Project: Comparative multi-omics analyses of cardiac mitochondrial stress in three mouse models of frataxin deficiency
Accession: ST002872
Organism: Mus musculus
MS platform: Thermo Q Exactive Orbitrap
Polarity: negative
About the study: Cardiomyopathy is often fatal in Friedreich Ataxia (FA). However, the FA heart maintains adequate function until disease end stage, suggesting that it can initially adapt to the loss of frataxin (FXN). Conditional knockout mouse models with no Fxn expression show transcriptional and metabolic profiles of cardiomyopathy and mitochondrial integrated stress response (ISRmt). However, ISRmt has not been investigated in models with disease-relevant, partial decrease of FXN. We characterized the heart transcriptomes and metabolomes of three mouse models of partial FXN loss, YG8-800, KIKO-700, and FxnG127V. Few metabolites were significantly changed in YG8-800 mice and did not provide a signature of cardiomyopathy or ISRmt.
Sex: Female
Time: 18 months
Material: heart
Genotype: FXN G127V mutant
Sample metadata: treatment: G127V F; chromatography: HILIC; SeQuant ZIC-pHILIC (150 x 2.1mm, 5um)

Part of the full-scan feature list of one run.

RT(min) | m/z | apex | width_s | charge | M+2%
7.75 | 346.125 | 9.6e4 | 10 | - | -
7.75 | 278.054 | 7.1e4 | 10 | - | -
7.75 | 285.086 | 6.0e4 | 11 | - | -
7.75 | 102.787 | 5.3e4 | 10 | - | -
7.75 | 163.015 | 4.9e4 | 18 | - | -
7.77 | 292.031 | 6.6e4 | 35 | - | -
7.77 | 201.030 | 6.3e4 | 7 | - | -
7.77 | 333.104 | 5.8e4 | 12 | - | -
7.77 | 143.032 | 5.5e4 | 17 | - | -
7.77 | 371.081 | 2.2e4 | 15 | - | -
7.77 | 233.021 | 1.6e4 | 13 | - | -
7.79 | 190.036 | 1.6e5 | 70 | - | -
7.79 | 216.076 | 7.4e4 | 13 | - | -
7.79 | 101.061 | 5.9e4 | 27 | - | -
7.79 | 160.998 | 5.6e4 | 18 | - | -
7.79 | 209.066 | 4.1e4 | 10 | - | -
7.79 | 294.083 | 4.0e4 | 12 | - | -
7.79 | 290.055 | 2.1e4 | 10 | - | -
7.79 | 326.145 | 1.8e4 | 10 | - | -
7.81 | 139.017 | 1.7e5 | 17 | - | -
7.81 | 103.053 | 1.4e5 | 6 | - | -
7.81 | 151.998 | 6.5e4 | 10 | - | -
7.81 | 103.294 | 2.3e4 | 13 | - | -
7.83 | 221.067 | 8.8e4 | 22 | - | -
7.83 | 209.989 | 4.6e4 | 11 | - | -
7.83 | 306.032 | 4.2e4 | 12 | - | -
7.83 | 118.005 | 4.2e4 | 10 | - | -
7.83 | 388.035 | 2.1e4 | 9 | - | -
7.85 | 260.072 | 1.1e5 | 16 | - | -
7.85 | 135.031 | 6.5e4 | 12 | - | -
7.85 | 190.014 | 6.0e4 | 21 | - | -
7.85 | 220.996 | 6.0e4 | 14 | - | -
7.85 | 176.981 | 4.8e4 | 18 | - | -
7.85 | 98.967 | 3.4e4 | 9 | - | -
7.85 | 126.056 | 3.2e4 | 6 | - | -
7.85 | 201.018 | 2.6e4 | 21 | - | -
7.87 | 374.992 | 6.2e4 | 5 | - | -
7.87 | 306.058 | 4.4e4 | 11 | - | -
7.87 | 230.046 | 4.3e4 | 11 | - | -
7.87 | 391.021 | 3.8e4 | 11 | - | -
7.87 | 182.009 | 3.2e4 | 16 | - | -
7.87 | 130.014 | 3.0e4 | 17 | - | -
7.87 | 178.978 | 2.8e4 | 52 | - | -
7.87 | 145.087 | 2.7e4 | 7 | - | -
7.87 | 97.029 | 2.4e4 | 6 | - | -
7.87 | 441.017 | 2.1e4 | 20 | - | -
7.87 | 352.088 | 1.6e4 | 6 | - | -
7.89 | 202.987 | 5.9e4 | 175 | - | -
7.89 | 104.035 | 5.1e4 | 18 | - | -
7.89 | 103.059 | 3.7e4 | 9 | - | -
7.89 | 110.001 | 3.2e4 | 6 | - | -
7.89 | 149.035 | 3.0e4 | 5 | - | -
7.89 | 256.019 | 3.0e4 | 16 | - | -
7.89 | 161.010 | 3.0e4 | 9 | - | -
7.89 | 128.010 | 2.7e4 | 17 | - | -
7.89 | 177.032 | 2.4e4 | 6 | - | -
7.89 | 193.062 | 2.4e4 | 12 | - | -
7.89 | 125.900 | 2.1e4 | 12 | - | -
7.89 | 254.034 | 1.5e4 | 12 | - | -
7.91 | 200.061 | 1.3e5 | 5 | - | -
7.91 | 129.030 | 3.1e4 | 15 | - | -
7.91 | 155.071 | 3.0e4 | 11 | - | -
7.91 | 159.102 | 2.8e4 | 15 | - | -
7.91 | 305.023 | 2.4e4 | 7 | - | -
7.91 | 143.021 | 2.3e4 | 14 | - | -
7.91 | 188.035 | 1.5e4 | 11 | - | -
7.93 | 215.053 | 5.9e4 | 6 | - | -
7.93 | 253.093 | 3.9e4 | 11 | - | -
7.93 | 115.015 | 3.9e4 | 16 | - | -
7.93 | 165.067 | 3.2e4 | 16 | - | -
7.93 | 328.039 | 3.0e4 | 12 | - | -
7.93 | 121.944 | 2.9e4 | 7 | - | -
7.93 | 99.045 | 2.2e4 | 9 | - | -
7.93 | 197.056 | 1.5e4 | 10 | - | -
7.93 | 213.186 | 1.5e4 | 9 | - | -
7.96 | 89.001 | 1.4e5 | 6 | - | -
7.96 | 180.030 | 4.1e4 | 12 | - | -
7.96 | 169.087 | 3.8e4 | 14 | - | -
7.96 | 169.098 | 3.2e4 | 9 | - | -
7.96 | 202.029 | 2.8e4 | 9 | - | -
7.96 | 172.025 | 2.6e4 | 9 | - | -
7.96 | 176.046 | 2.6e4 | 6 | - | -
7.96 | 150.042 | 2.4e4 | 14 | - | -
7.96 | 133.014 | 1.5e4 | 7 | - | -
7.98 | 113.060 | 3.5e4 | 10 | - | -
7.98 | 129.970 | 3.0e4 | 7 | - | -
7.98 | 325.065 | 3.0e4 | 6 | - | -
7.98 | 312.130 | 1.6e4 | 17 | - | -
7.98 | 200.057 | 1.6e4 | 10 | - | -
8.00 | 130.042 | 6.5e4 | 12 | - | -
8.00 | 158.126 | 3.1e4 | 9 | - | -
8.00 | 197.045 | 1.9e4 | 10 | - | -
8.02 | 119.947 | 9.9e4 | 53 | - | -
8.02 | 359.027 | 8.2e4 | 22 | - | -
8.02 | 280.067 | 6.9e4 | 12 | - | -
8.02 | 435.013 | 2.2e4 | 9 | - | -
8.02 | 284.267 | 1.7e4 | 10 | - | -
8.04 | 103.011 | 1.4e5 | 9 | - | -
8.04 | 171.015 | 9.1e4 | 27 | - | -
8.04 | 248.017 | 5.2e4 | 22 | - | -
8.04 | 278.027 | 4.3e4 | 17 | - | -
8.04 | 141.056 | 4.2e4 | 5 | - | -
8.04 | 300.112 | 4.1e4 | 16 | - | -
8.04 | 121.031 | 2.6e4 | 25 | - | -
8.06 | 71.014 | 1.8e5 | 24 | - | -
8.06 | 187.049 | 1.4e5 | 6 | - | -
8.06 | 143.046 | 8.6e4 | 12 | - | -
8.06 | 389.037 | 7.5e4 | 17 | - | -
8.06 | 313.052 | 4.9e4 | 6 | - | -
8.06 | 232.036 | 3.6e4 | 17 | - | -
8.06 | 124.051 | 2.4e4 | 15 | - | -
8.08 | 146.082 | 1.4e5 | 14 | - | -
8.08 | 233.078 | 1.0e5 | 15 | - | -
8.08 | 172.031 | 7.6e4 | 5 | - | -
8.10 | 296.073 | 1.0e5 | 12 | - | -
8.10 | 203.014 | 5.5e4 | 16 | - | -
8.10 | 217.011 | 4.5e4 | 11 | - | -
8.10 | 148.980 | 2.7e4 | 18 | - | -
8.10 | 222.969 | 2.6e4 | 18 | - | -
8.12 | 263.040 | 1.3e5 | 25 | - | -
8.12 | 293.033 | 9.8e4 | 11 | - | -
8.12 | 193.071 | 9.0e4 | 16 | - | -
8.12 | 118.969 | 4.8e4 | 22 | - | -
8.12 | 373.060 | 4.2e4 | 9 | - | -
8.14 | 126.998 | 1.2e5 | 17 | - | -
8.14 | 281.051 | 1.1e5 | 21 | - | -
8.14 | 269.054 | 1.1e5 | 13 | - | -
8.14 | 283.041 | 2.6e4 | 17 | - | -
8.14 | 308.038 | 2.1e4 | 16 | - | -
8.14 | 194.046 | 1.8e4 | 23 | - | -
8.16 | 134.895 | 1.2e5 | 23 | - | -
8.16 | 146.983 | 9.0e4 | 21 | - | -
8.16 | 174.002 | 6.7e4 | 15 | - | -
8.16 | 239.092 | 6.2e4 | 11 | - | -
8.16 | 313.039 | 5.3e4 | 27 | - | -
8.16 | 187.001 | 2.7e4 | 16 | - | -
8.16 | 405.002 | 1.8e4 | 17 | - | -
8.18 | 187.049 | 1.5e5 | 10 | 1 | 70
8.18 | 151.998 | 5.4e4 | 9 | - | -
8.18 | 237.061 | 1.9e4 | 15 | - | -
8.18 | 411.019 | 1.8e4 | 10 | - | -
8.20 | 169.025 | 1.8e4 | 18 | - | -
8.22 | 115.021 | 1.5e5 | 23 | - | -
8.22 | 116.928 | 7.6e4 | 54 | - | -
8.22 | 223.039 | 2.0e4 | 9 | - | -
8.22 | 445.602 | 2.0e4 | 10 | - | -
8.24 | 329.016 | 7.8e4 | 11 | - | -
8.24 | 165.030 | 7.1e4 | 135 | - | -
8.24 | 285.094 | 5.9e4 | 13 | - | -
8.24 | 343.049 | 5.8e4 | 6 | - | -
8.24 | 182.049 | 4.6e4 | 9 | - | -
8.24 | 188.056 | 1.6e4 | 13 | - | -
8.26 | 169.087 | 5.8e4 | 7 | - | -
8.26 | 201.057 | 5.8e4 | 7 | - | -
8.26 | 100.040 | 3.5e4 | 21 | - | -
8.26 | 172.061 | 3.0e4 | 18 | - | -
8.26 | 365.031 | 2.5e4 | 10 | - | -
8.28 | 135.031 | 5.8e4 | 10 | - | -
8.28 | 128.018 | 1.6e4 | 10 | - | -
8.30 | 89.031 | 1.5e5 | 22 | - | -
8.30 | 178.014 | 6.6e4 | 138 | - | -
8.30 | 165.077 | 5.3e4 | 12 | - | -
8.30 | 136.891 | 3.9e4 | 10 | - | -
8.30 | 114.024 | 3.8e4 | 16 | - | -
8.30 | 137.986 | 3.0e4 | 11 | - | -
8.30 | 204.030 | 2.7e4 | 7 | - | -
8.30 | 261.029 | 1.5e4 | 16 | - | -
8.32 | 154.025 | 4.3e4 | 20 | - | -
8.32 | 229.997 | 3.7e4 | 10 | - | -
8.32 | 174.012 | 2.8e4 | 7 | - | -
8.32 | 130.014 | 2.8e4 | 15 | - | -
8.32 | 146.012 | 2.1e4 | 23 | - | -
8.34 | 168.030 | 6.3e4 | 140 | - | -
8.34 | 274.961 | 2.8e4 | 13 | - | -
8.34 | 274.061 | 2.8e4 | 11 | - | -
8.34 | 234.033 | 2.7e4 | 10 | - | -
8.34 | 134.036 | 2.6e4 | 11 | - | -
8.34 | 229.000 | 1.9e4 | 10 | - | -
8.34 | 256.996 | 1.9e4 | 10 | - | -
8.34 | 137.940 | 1.5e4 | 9 | - | -
8.36 | 94.972 | 9.8e4 | 269 | - | -
8.36 | 162.031 | 4.0e4 | 99 | - | -
8.36 | 148.033 | 3.6e4 | 11 | - | -
8.36 | 110.001 | 3.0e4 | 15 | - | -
8.36 | 145.087 | 2.8e4 | 97 | - | -
8.36 | 125.900 | 2.7e4 | 21 | - | -
8.36 | 198.075 | 2.6e4 | 10 | - | -
8.36 | 284.267 | 2.5e4 | 43 | - | -
8.36 | 310.089 | 2.4e4 | 6 | - | -
8.36 | 134.028 | 2.3e4 | 13 | - | -
8.36 | 326.067 | 2.3e4 | 7 | - | -
8.36 | 255.012 | 2.2e4 | 9 | - | -
8.36 | 162.056 | 1.9e4 | 29 | - | -
8.38 | 256.068 | 5.6e4 | 12 | - | -
8.38 | 274.025 | 3.7e4 | 6 | - | -
8.38 | 102.028 | 3.6e4 | 123 | - | -
8.38 | 198.038 | 3.4e4 | 9 | - | -
8.38 | 172.025 | 2.9e4 | 16 | - | -
8.38 | 256.236 | 2.5e4 | 10 | - | -
8.38 | 144.045 | 2.1e4 | 20 | - | -
